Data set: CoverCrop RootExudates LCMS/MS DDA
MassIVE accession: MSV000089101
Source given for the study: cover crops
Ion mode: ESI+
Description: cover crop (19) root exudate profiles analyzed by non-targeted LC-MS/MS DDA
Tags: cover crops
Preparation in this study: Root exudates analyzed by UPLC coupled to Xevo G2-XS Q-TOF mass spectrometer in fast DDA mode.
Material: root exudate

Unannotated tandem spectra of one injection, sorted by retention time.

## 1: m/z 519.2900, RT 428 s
```text
mz:185.1207 ab:73
mz:210.1125 ab:61
mz:210.1237 ab:41
mz:230.1188 ab:53
mz:252.1087 ab:58
mz:287.1538 ab:43
mz:301.1411 ab:38
mz:313.0475 ab:47
mz:321.1083 ab:43
mz:361.3806 ab:41
mz:369.2253 ab:53
mz:371.2419 ab:58
mz:389.2501 ab:76
mz:391.2047 ab:61
mz:394.1728 ab:45
mz:447.3011 ab:84
mz:451.1229 ab:100
mz:461.2753 ab:88
mz:473.7087 ab:55
mz:479.2982 ab:45
mz:501.3324 ab:61
mz:502.3041 ab:62
```

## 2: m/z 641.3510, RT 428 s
```text
mz:265.1279 ab:41
mz:289.1530 ab:42
mz:309.1921 ab:49
mz:321.1967 ab:44
mz:342.7476 ab:44
mz:382.1305 ab:100
mz:386.1779 ab:42
mz:393.2107 ab:56
mz:424.9950 ab:67
mz:445.2114 ab:48
mz:472.3170 ab:53
mz:480.3284 ab:40
mz:510.7225 ab:40
mz:523.2778 ab:47
mz:539.2225 ab:89
mz:560.2725 ab:60
mz:577.7327 ab:68
mz:584.0169 ab:68
mz:588.7770 ab:60
mz:597.2873 ab:60
mz:605.3181 ab:47
mz:624.1974 ab:45
```

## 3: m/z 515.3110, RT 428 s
```text
mz:109.0746 ab:45
mz:146.0295 ab:70
mz:157.1245 ab:47
mz:167.0445 ab:47
mz:171.1247 ab:47
mz:219.1112 ab:58
mz:251.1464 ab:62
mz:277.0664 ab:45
mz:344.2054 ab:67
mz:365.1803 ab:47
mz:365.2032 ab:81
mz:393.3406 ab:98
mz:413.2398 ab:55
mz:423.0916 ab:55
mz:470.2148 ab:60
mz:472.2286 ab:68
mz:474.0953 ab:55
mz:474.1166 ab:100
mz:491.3840 ab:53
mz:493.2761 ab:70
mz:498.1738 ab:68
mz:498.3322 ab:65
```

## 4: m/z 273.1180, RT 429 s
```text
mz:79.0555 ab:19
mz:88.0745 ab:16
mz:91.0599 ab:35
mz:102.0960 ab:22
mz:115.0558 ab:16
mz:117.0673 ab:45
mz:143.0868 ab:19
mz:145.0642 ab:100
mz:146.0537 ab:15
mz:153.0689 ab:26
mz:157.0614 ab:27
mz:157.0971 ab:17
mz:158.0732 ab:20
mz:171.0818 ab:51
mz:174.1415 ab:18
mz:197.0610 ab:16
mz:216.0926 ab:16
mz:217.1870 ab:16
mz:228.0982 ab:60
mz:255.1417 ab:21
mz:255.1950 ab:16
mz:256.2638 ab:16
```

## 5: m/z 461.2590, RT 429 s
```text
mz:145.0717 ab:25
mz:147.1181 ab:14
mz:149.0682 ab:28
mz:165.1378 ab:20
mz:227.1312 ab:15
mz:239.1480 ab:20
mz:251.1805 ab:13
mz:265.1562 ab:15
mz:271.1671 ab:13
mz:283.1629 ab:27
mz:283.1876 ab:13
mz:289.1033 ab:14
mz:311.2254 ab:27
mz:314.2238 ab:24
mz:379.1304 ab:17
mz:386.2498 ab:17
mz:398.3198 ab:18
mz:402.2535 ab:16
mz:407.2620 ab:25
mz:422.1779 ab:24
mz:425.2609 ab:14
mz:461.2612 ab:100
```

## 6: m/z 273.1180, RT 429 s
```text
mz:69.0739 ab:27
mz:77.0473 ab:18
mz:102.0954 ab:46
mz:115.0510 ab:24
mz:117.0701 ab:24
mz:128.9664 ab:20
mz:145.0659 ab:100
mz:153.0675 ab:39
mz:159.0910 ab:20
mz:160.0823 ab:21
mz:188.1409 ab:44
mz:203.1683 ab:19
mz:209.1428 ab:34
mz:218.1979 ab:19
mz:219.1924 ab:20
mz:229.1002 ab:32
mz:230.1826 ab:22
mz:235.1157 ab:23
mz:235.9477 ab:30
mz:255.1960 ab:51
mz:256.2612 ab:24
mz:258.2007 ab:23
```

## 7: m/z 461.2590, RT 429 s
```text
mz:155.1126 ab:43
mz:161.0954 ab:39
mz:169.1356 ab:40
mz:183.1149 ab:49
mz:203.1075 ab:42
mz:241.1317 ab:86
mz:265.1686 ab:48
mz:266.1627 ab:43
mz:267.1729 ab:32
mz:269.0887 ab:49
mz:325.2927 ab:46
mz:331.6646 ab:32
mz:369.3361 ab:73
mz:371.2404 ab:62
mz:379.1247 ab:68
mz:381.2841 ab:41
mz:402.2030 ab:68
mz:403.2180 ab:100
mz:407.2444 ab:39
mz:415.2733 ab:64
mz:418.2353 ab:57
mz:425.2686 ab:37
```

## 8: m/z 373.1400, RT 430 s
```text
mz:91.0582 ab:20
mz:105.0337 ab:100
mz:119.0855 ab:37
mz:119.0923 ab:18
mz:121.1027 ab:23
mz:123.0463 ab:25
mz:131.0833 ab:14
mz:133.1038 ab:22
mz:135.1239 ab:21
mz:145.1008 ab:73
mz:147.0780 ab:32
mz:159.1119 ab:16
mz:159.1236 ab:71
mz:205.1216 ab:27
mz:209.1262 ab:15
mz:233.1197 ab:16
mz:254.0670 ab:13
mz:267.1898 ab:17
mz:289.1374 ab:12
mz:332.1972 ab:20
mz:333.2248 ab:28
mz:355.1911 ab:27
```

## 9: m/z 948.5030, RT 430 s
```text
mz:106.0727 ab:5
mz:127.0496 ab:4
mz:134.0574 ab:7
mz:152.0720 ab:53
mz:187.1356 ab:5
mz:449.3116 ab:4
mz:467.3193 ab:8
mz:485.3224 ab:6
mz:503.3362 ab:13
mz:504.3302 ab:4
mz:618.3750 ab:4
mz:635.3904 ab:4
mz:636.3798 ab:10
mz:636.3983 ab:5
mz:637.4030 ab:8
mz:654.3995 ab:15
mz:655.4019 ab:11
mz:786.4476 ab:12
mz:787.4619 ab:4
mz:930.4811 ab:7
mz:931.5060 ab:4
mz:948.5002 ab:100
```

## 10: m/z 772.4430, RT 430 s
```text
mz:134.0524 ab:13
mz:134.0653 ab:17
mz:147.1003 ab:11
mz:152.0728 ab:100
mz:152.0799 ab:26
mz:161.1411 ab:11
mz:212.1332 ab:9
mz:225.0947 ab:16
mz:243.0847 ab:12
mz:287.1159 ab:13
mz:435.3181 ab:10
mz:442.2590 ab:14
mz:493.2006 ab:23
mz:544.3469 ab:17
mz:585.0405 ab:11
mz:587.4118 ab:16
mz:593.6096 ab:9
mz:604.3940 ab:21
mz:621.4040 ab:16
mz:641.3749 ab:12
mz:643.3656 ab:17
mz:733.3215 ab:12
```

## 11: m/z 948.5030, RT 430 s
```text
mz:134.0629 ab:19
mz:152.0679 ab:24
mz:152.0758 ab:16
mz:153.0725 ab:7
mz:296.1107 ab:8
mz:468.3346 ab:6
mz:477.2918 ab:7
mz:485.3218 ab:9
mz:503.3401 ab:17
mz:504.3386 ab:6
mz:561.1551 ab:4
mz:635.3851 ab:10
mz:636.3885 ab:23
mz:636.4167 ab:5
mz:637.3864 ab:4
mz:654.3907 ab:11
mz:654.4167 ab:12
mz:768.4414 ab:10
mz:786.4384 ab:5
mz:797.4404 ab:4
mz:931.5190 ab:9
mz:948.4968 ab:100
```

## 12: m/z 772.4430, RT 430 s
```text
mz:134.0601 ab:24
mz:134.0701 ab:14
mz:152.0706 ab:100
mz:153.0690 ab:7
mz:205.1596 ab:5
mz:219.1295 ab:5
mz:251.1712 ab:6
mz:259.1873 ab:7
mz:262.1476 ab:10
mz:284.1092 ab:5
mz:332.1503 ab:5
mz:380.0817 ab:7
mz:437.2369 ab:5
mz:442.2425 ab:9
mz:454.3279 ab:5
mz:553.7507 ab:5
mz:567.3767 ab:6
mz:627.5359 ab:5
mz:709.3182 ab:5
mz:755.4566 ab:6
mz:755.4891 ab:5
mz:763.3467 ab:19
```
